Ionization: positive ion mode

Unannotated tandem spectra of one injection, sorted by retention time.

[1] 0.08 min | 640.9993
602.022:100

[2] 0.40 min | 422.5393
131.002:100 112.989:41 149.013:15 132.008:12 377.011:12 336.108:11 125.991:10

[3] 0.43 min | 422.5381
131.001:100 112.991:25 295.192:22 149.012:19 98.977:12 186.962:11

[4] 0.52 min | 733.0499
644.013:100 622.028:95 131.001:62 377.017:37 645.013:14 115.036:14 149.012:13 623.032:7 98.976:6 602.031:6

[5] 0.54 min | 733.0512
644.010:100 622.026:95 131.002:40 377.018:27 115.038:18 149.012:16 645.011:14 623.037:14 602.019:9 112.991:8 397.028:5 540.004:5

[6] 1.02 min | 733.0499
644.010:100 622.031:69 377.016:27 131.001:25 645.009:17 602.018:13 115.037:12 623.040:10 149.013:9 679.981:5

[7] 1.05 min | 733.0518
644.011:100 622.030:69 131.002:39 377.018:25 149.013:15 115.036:14 645.006:13 623.038:13 602.020:6 112.992:5 167.022:4

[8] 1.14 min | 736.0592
644.010:100 622.031:70 131.002:28 645.010:21 377.019:15 602.031:9 623.036:9 115.035:8 149.013:7 223.047:5 643.941:4 386.027:4

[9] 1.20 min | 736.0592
644.010:100 622.029:72 131.002:46 377.017:32 115.039:17 645.011:14 149.011:13 623.031:13 602.022:10 540.004:9 378.011:5 112.991:5 697.997:4

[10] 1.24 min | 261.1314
261.131:100 131.001:70 149.012:20 259.118:5

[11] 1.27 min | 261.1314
261.131:100 131.001:35 149.010:20 82.980:8 112.991:6 98.975:3

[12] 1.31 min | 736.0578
644.010:100 622.028:76 131.003:27 115.036:24 377.017:16 623.031:12 602.016:11 645.014:8 149.014:6 624.028:5

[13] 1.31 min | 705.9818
644.010:100 705.981:21 602.027:17 645.013:13 582.001:6 622.040:6

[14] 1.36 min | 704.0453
644.009:100 645.015:13 701.292:8 602.032:7 622.041:4 191.030:4 622.008:4

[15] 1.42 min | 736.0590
644.009:100 622.027:75 131.001:31 377.016:20 645.011:18 115.037:13 149.012:13 623.026:10 602.022:9 82.944:5

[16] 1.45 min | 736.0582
644.009:100 622.027:51 131.002:41 377.018:21 645.013:17 115.038:17 623.037:12 112.992:6 646.022:5 149.011:5 602.035:4 643.867:4

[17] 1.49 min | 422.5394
131.001:100 313.207:16 149.013:16 276.983:15

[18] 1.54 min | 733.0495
622.027:100 644.010:87 131.001:51 149.011:23 377.016:22 623.030:19 115.037:10 602.026:10 645.028:8 151.013:5 334.065:5

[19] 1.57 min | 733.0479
644.009:100 622.028:81 131.002:57 115.035:23 645.008:21 377.019:21 149.012:11 623.030:9 602.021:7 167.024:6 679.984:5 367.018:5

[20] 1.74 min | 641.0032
602.019:100

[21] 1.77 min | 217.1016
144.081:100 131.002:11 217.104:11 119.087:6 143.072:5

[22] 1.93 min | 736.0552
644.011:100 622.026:59 131.002:36 377.015:18 115.036:13 645.010:11 623.037:10 602.028:8 112.991:4 367.013:4 223.049:4

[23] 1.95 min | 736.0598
644.010:100 622.030:53 131.001:35 377.021:15 645.013:11 115.036:6 149.011:6 623.032:5 602.018:4 112.993:4 621.964:4

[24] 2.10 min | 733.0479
644.006:100 622.028:96 131.002:65 623.029:20 377.015:18 149.010:12 645.010:9 115.035:7 602.014:7

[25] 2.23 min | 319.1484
277.129:100 261.131:60 259.119:47 231.078:33 284.115:25 302.125:21 278.135:12 171.100:11 132.045:10 260.121:9 234.137:9 303.146:9 140.081:8 203.082:8

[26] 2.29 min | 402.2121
202.107:100 145.050:26 402.213:14 115.960:12 123.116:10 228.121:9 203.110:8 102.092:6 140.070:6 117.960:5 147.043:5 131.002:4 146.049:4 254.044:4

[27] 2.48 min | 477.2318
477.232:100 474.195:14 249.109:10 151.037:8 295.192:7 140.069:6 116.069:6 208.096:6 224.137:6 331.168:6 257.108:6 462.329:5

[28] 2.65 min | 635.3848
133.086:100 89.060:87 177.111:33 347.159:12 329.148:12 309.177:11 134.089:10 182.080:9 87.045:7 633.307:6 180.104:5 363.121:5 275.177:5 291.172:5

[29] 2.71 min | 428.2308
428.231:100 425.222:5 425.724:4 89.061:3 133.087:2 233.070:2 426.221:2 189.044:1 277.096:1 177.113:1 180.102:1 144.076:1 403.209:1 221.139:1

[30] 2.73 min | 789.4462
789.444:100 411.107:6 786.400:2 644.008:2 622.035:1 133.087:1 468.133:1 470.247:1 787.405:1 468.177:1 611.831:1 466.161:1 400.201:1 627.346:1

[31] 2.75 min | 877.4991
877.499:100 133.086:1 874.467:1 274.091:1 411.108:1 873.476:1 204.090:1 875.454:1

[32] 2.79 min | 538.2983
538.298:100 535.290:2 133.086:2 89.061:1 535.791:1 177.113:1 144.077:1 536.291:1

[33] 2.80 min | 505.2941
133.087:100 89.061:85 144.078:46 177.113:40 503.268:30 503.603:25 481.265:13 166.090:12 221.137:12 437.241:10 134.090:10 463.256:10 181.049:10 472.255:9

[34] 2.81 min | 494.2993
474.359:100 89.061:35 475.363:22 133.086:21 184.074:18 177.114:14 102.067:14 281.046:13 128.072:10 491.766:8 412.325:7 492.260:7 491.264:6 73.030:6

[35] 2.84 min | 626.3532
626.353:100 623.036:6 133.087:4 89.061:3 177.114:2 623.346:2 624.037:2 623.846:1 144.078:1 124.082:1 541.013:1 624.349:1 102.069:1 166.091:1

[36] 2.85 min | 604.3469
604.339:100 133.087:10 89.060:7 177.114:3 102.069:3 124.081:2 601.329:2 155.100:1 601.833:1 80.056:1 87.045:1 134.090:1 73.030:1 144.078:1

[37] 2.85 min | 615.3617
133.087:100 89.061:66 177.113:54 144.078:44 166.091:29 221.140:18 612.335:13 613.345:11 188.104:10 582.325:10 611.833:8 124.081:7 87.046:6 582.826:6

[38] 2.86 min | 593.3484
343.168:100 344.171:26 591.321:20 466.237:9 467.243:8 133.087:4 468.249:4 345.174:4 89.061:4 177.113:3

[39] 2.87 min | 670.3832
670.380:100 133.087:7 89.061:4 177.114:4 667.372:2 124.082:1 144.078:1 102.068:1 667.874:1 87.046:1 166.091:1 155.100:1 146.095:1 134.091:1

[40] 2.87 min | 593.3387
344.176:100 470.269:94 343.169:85 345.183:59 593.338:39 471.273:22 468.253:21 469.260:18 591.322:11 346.186:10 466.239:4 467.244:4 472.275:3 166.088:3

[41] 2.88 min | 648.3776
133.087:100 89.061:66 177.114:33 102.069:21 124.081:17 155.100:13 645.358:12 146.094:10 645.862:9 166.092:8 87.045:8 80.055:8 144.078:8 333.064:6

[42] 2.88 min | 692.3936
692.394:100 133.087:8 89.061:5 177.114:4 333.066:2 689.385:2 124.082:2 144.078:2 689.888:1 166.092:1 102.069:1 87.045:1 155.100:1 221.141:1

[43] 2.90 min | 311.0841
156.078:100 108.046:38 156.013:37 92.051:18 311.084:16 245.106:11 154.063:10 218.026:10 173.061:8 155.071:6 157.081:6 230.082:5 127.051:4 141.055:4

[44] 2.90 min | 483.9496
133.087:100 89.061:98 481.930:50 177.114:49 482.264:41 124.082:30 102.069:23 144.078:22 437.241:18 73.029:15 481.266:14 146.095:13 349.186:12 233.072:11

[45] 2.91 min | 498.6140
133.088:100 89.061:73 177.114:53 496.605:51 496.938:32 144.079:24 102.069:21 124.082:19 393.214:14 146.095:13 437.241:13 349.187:12 221.141:12 481.264:11

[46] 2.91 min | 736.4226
736.421:100 133.088:10 89.061:6 177.114:5 102.069:2 144.079:2 124.082:2 166.092:1 733.412:1 146.095:1 733.914:1 155.101:1 221.141:1 175.099:1

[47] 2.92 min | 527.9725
133.087:100 89.061:84 525.954:60 177.114:46 526.289:39 144.078:29 124.082:23 102.068:23 221.140:15 166.091:15 525.292:14 393.212:12 146.096:12 481.266:11

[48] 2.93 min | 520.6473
133.087:100 89.061:96 177.114:45 102.069:32 124.082:27 144.077:20 73.029:18 87.045:17 166.092:16 80.055:13 221.140:11 518.279:9 146.095:8 134.090:7

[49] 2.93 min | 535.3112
133.087:100 89.061:75 177.114:45 102.069:27 124.081:21 144.078:21 73.029:15 80.055:13 166.091:13 87.045:10 146.094:8 155.100:8 221.140:8 188.104:8

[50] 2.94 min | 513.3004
396.329:100 133.087:61 89.061:61 177.114:36 511.281:25 144.078:24 102.069:18 511.614:17 124.081:16 397.331:13 437.239:12 393.215:9 73.029:9 349.185:8

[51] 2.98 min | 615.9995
133.081:100 89.057:74 177.106:58 613.982:36 144.072:36 614.317:33 166.085:24 124.076:19 102.065:18 221.131:15 146.089:12 188.097:12 613.318:10 393.197:9

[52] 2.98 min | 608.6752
133.082:100 89.057:68 177.106:45 102.064:30 124.076:28 144.073:22 166.085:17 87.042:12 80.052:12 73.027:10 146.089:10 221.132:9 155.094:9 188.097:8

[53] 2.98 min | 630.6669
630.663:100 133.082:19 89.057:11 177.106:11 144.072:8 628.657:7 628.992:6 166.084:5 124.077:4 102.064:4 221.131:3 188.097:3 146.089:2 481.245:2

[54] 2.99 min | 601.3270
133.082:100 89.057:67 177.107:49 144.072:32 599.306:29 124.076:26 102.064:23 599.644:22 166.085:21 146.089:15 221.131:13 393.195:11 188.098:10 151.034:8

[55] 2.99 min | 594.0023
133.082:100 89.057:88 177.105:48 470.249:44 102.064:35 124.077:34 345.170:27 144.071:19 80.053:16 87.041:15 344.162:15 343.154:13 166.085:13 146.088:12

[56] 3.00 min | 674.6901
674.685:100 133.081:15 89.057:10 177.105:8 672.678:7 673.013:7 144.071:6 166.084:5 124.076:3 221.130:3 102.064:3 188.096:2 146.088:2 210.108:2

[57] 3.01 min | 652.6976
133.081:100 89.057:61 177.105:42 102.064:27 124.076:23 144.071:21 166.084:13 146.088:12 87.041:11 80.052:11 155.093:10 73.026:9 188.096:9 221.130:9

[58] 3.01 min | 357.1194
233.072:100 311.116:73 151.033:73 296.093:43 205.078:39 173.053:32 190.055:19 279.091:18 312.120:15 145.059:15 157.059:13 297.099:13 189.083:13 234.075:12

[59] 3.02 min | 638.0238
133.081:100 89.056:56 177.106:36 468.232:33 593.310:28 124.076:26 102.064:20 166.083:14 144.071:11 344.159:11 594.314:10 155.092:10 87.042:10 146.087:9

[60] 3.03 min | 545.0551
133.083:100 89.058:81 177.109:43 102.066:31 124.078:29 144.074:21 73.028:19 146.091:14 80.053:14 543.284:13 87.043:12 166.087:11 543.537:9 221.134:9

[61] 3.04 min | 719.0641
719.057:100 133.083:20 177.108:13 89.058:11 144.074:9 166.086:7 717.051:6 716.714:5 188.100:4 124.078:4 717.382:4 221.135:4 102.066:4 210.113:2

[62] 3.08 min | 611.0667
133.075:100 89.053:75 177.098:42 102.060:32 124.070:31 73.023:18 87.037:16 146.082:15 80.048:14 144.065:13 166.077:11 221.120:10 155.086:7 131.059:7

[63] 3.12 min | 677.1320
133.084:100 89.059:62 177.109:43 124.079:33 102.066:30 146.092:18 87.043:13 73.028:13 144.075:13 80.054:11 155.097:11 221.135:9 166.088:8 134.087:7

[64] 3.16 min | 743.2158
133.089:100 89.062:61 177.116:44 124.084:39 102.070:34 146.097:20 155.102:14 87.046:14 80.057:11 73.031:10 221.143:9 131.073:7 168.110:7 144.080:7

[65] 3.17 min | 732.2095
133.089:100 89.062:63 124.083:39 177.116:35 102.070:33 146.097:19 87.046:15 155.102:14 80.057:12 73.030:10 221.144:8 144.080:7 117.093:6 168.110:6

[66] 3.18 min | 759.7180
133.089:100 89.062:64 177.116:43 124.083:34 102.070:31 146.097:20 87.046:17 144.080:14 80.057:12 166.094:11 155.103:11 73.031:10 221.144:10 131.073:8

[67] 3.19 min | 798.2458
133.088:100 89.062:58 177.115:46 124.083:35 102.070:29 146.096:21 87.046:15 155.102:14 221.142:11 73.030:10 80.056:10 131.072:8 168.110:8 117.093:8

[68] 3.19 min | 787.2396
133.088:100 89.062:55 177.115:45 124.083:36 102.070:31 146.096:21 155.102:15 87.046:14 80.056:11 221.142:10 73.030:9 168.110:8 117.093:8 131.073:7

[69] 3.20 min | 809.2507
133.088:100 89.062:55 177.115:47 124.083:37 102.070:28 146.096:21 155.102:14 87.046:14 221.142:10 80.056:10 168.110:9 131.072:8 73.030:8 117.093:7

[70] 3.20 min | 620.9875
133.088:100 89.062:79 102.070:45 124.083:44 177.115:37 73.030:22 540.017:21 80.056:20 146.096:19 87.046:18 155.102:9 134.092:7 477.997:7 558.029:7

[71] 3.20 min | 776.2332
133.088:100 89.062:58 124.083:49 177.115:46 102.070:39 146.096:20 155.102:15 87.046:15 221.143:11 80.057:11 73.030:10 131.072:8 117.093:8 168.110:8

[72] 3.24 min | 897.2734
133.083:100 89.058:53 177.109:52 124.078:32 102.066:24 146.091:21 87.043:14 155.096:13 221.134:13 117.089:9 131.068:9 144.074:9 168.104:9 175.093:8

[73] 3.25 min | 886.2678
133.084:100 89.058:52 177.109:52 124.079:31 102.066:26 146.091:21 155.096:15 221.134:14 87.043:13 131.068:9 175.093:9 117.089:8 168.104:8 144.074:8

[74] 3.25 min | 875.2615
133.084:100 89.058:52 177.109:48 124.078:33 102.066:27 146.091:24 87.043:14 155.096:14 221.134:12 117.089:10 168.104:9 131.068:9 80.053:8 134.087:7

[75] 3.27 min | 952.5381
133.081:100 177.106:52 89.057:51 124.076:27 102.064:19 146.089:19 221.131:15 155.094:13 144.072:12 87.041:12 166.084:12 168.101:10 117.087:9 131.066:9

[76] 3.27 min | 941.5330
133.081:100 177.106:50 89.057:49 124.076:28 102.064:20 146.089:20 221.131:15 87.041:13 155.094:12 144.072:11 166.084:11 168.101:9 117.087:8 131.066:8

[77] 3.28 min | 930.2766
133.081:100 177.106:56 89.057:54 124.077:29 102.064:21 146.089:21 221.131:15 87.042:15 155.094:14 144.072:12 131.066:11 166.084:10 168.101:9 117.087:9

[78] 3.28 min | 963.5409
133.082:100 177.106:54 89.057:49 124.076:27 102.064:20 146.089:20 221.131:16 87.042:13 166.084:13 144.072:12 155.093:10 168.101:10 175.090:9 188.097:9

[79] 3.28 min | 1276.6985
1276.691:100 133.082:41 177.106:29 89.057:25 221.131:10 1275.027:8 166.085:7 1274.693:6 87.042:6 175.090:6 144.072:6 188.096:5 124.076:5 117.087:4

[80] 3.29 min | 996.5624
133.082:100 89.058:58 177.107:56 124.077:24 146.089:19 144.073:18 166.085:17 102.065:16 221.132:15 87.042:13 188.098:12 175.091:11 155.094:10 995.039:9

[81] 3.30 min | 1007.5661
133.082:100 177.107:57 89.057:49 124.077:22 221.132:17 144.073:16 166.085:15 146.089:15 102.065:15 87.042:14 188.098:11 155.094:11 117.087:11 168.103:10

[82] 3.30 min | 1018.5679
133.082:100 177.107:55 89.058:50 124.077:18 166.085:18 146.089:18 144.073:18 221.132:16 102.065:15 188.098:13 87.042:11 1017.048:11 131.066:11 117.088:9

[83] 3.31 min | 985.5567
133.082:100 89.057:56 177.107:52 124.077:24 166.085:19 102.064:18 144.073:18 221.132:17 146.089:17 117.088:13 87.042:12 155.094:12 131.066:11 168.101:10

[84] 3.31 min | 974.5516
133.082:100 89.058:60 177.107:58 124.077:30 146.090:20 221.131:19 102.065:19 144.073:18 87.042:16 166.085:16 155.094:12 188.097:12 210.111:12 117.088:11

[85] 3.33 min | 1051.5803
1051.571:100 133.082:58 177.107:36 89.058:29 166.085:12 144.073:12 221.131:11 124.078:11 146.090:10 188.098:10 102.065:9 232.124:8 155.094:8 1050.074:8

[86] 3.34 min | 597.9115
133.082:100 89.057:75 177.107:45 124.077:42 102.065:42 73.027:25 146.089:20 80.052:19 144.073:17 87.042:17 166.085:11 221.132:10 155.094:8 134.085:7

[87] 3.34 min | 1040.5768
133.082:100 1040.565:99 421.297:58 439.309:49 177.107:49 89.058:28 279.100:28 221.131:25 147.060:24 166.085:23 144.072:21 124.077:21 293.114:19 146.090:18

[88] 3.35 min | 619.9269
133.083:100 89.058:78 539.992:49 177.107:46 124.077:40 102.065:38 73.027:26 144.073:21 146.090:20 87.042:17 477.977:17 166.086:16 558.002:15 80.053:15

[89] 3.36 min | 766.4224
133.082:100 89.058:71 177.107:61 144.073:33 766.413:31 124.078:30 166.086:29 102.065:27 146.090:23 188.098:20 210.111:16 87.042:15 221.132:14 80.053:12

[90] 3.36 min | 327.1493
151.072:100 137.056:46 203.100:27 188.078:20 119.046:17 91.053:10 138.058:8 171.075:8 143.082:7 165.087:7 152.074:6 204.107:5 189.083:4 327.151:3

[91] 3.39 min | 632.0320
133.084:100 89.059:69 177.109:53 102.066:35 124.079:34 144.075:29 166.088:23 146.091:20 87.043:18 188.100:16 73.028:15 221.135:11 80.054:11 210.114:9
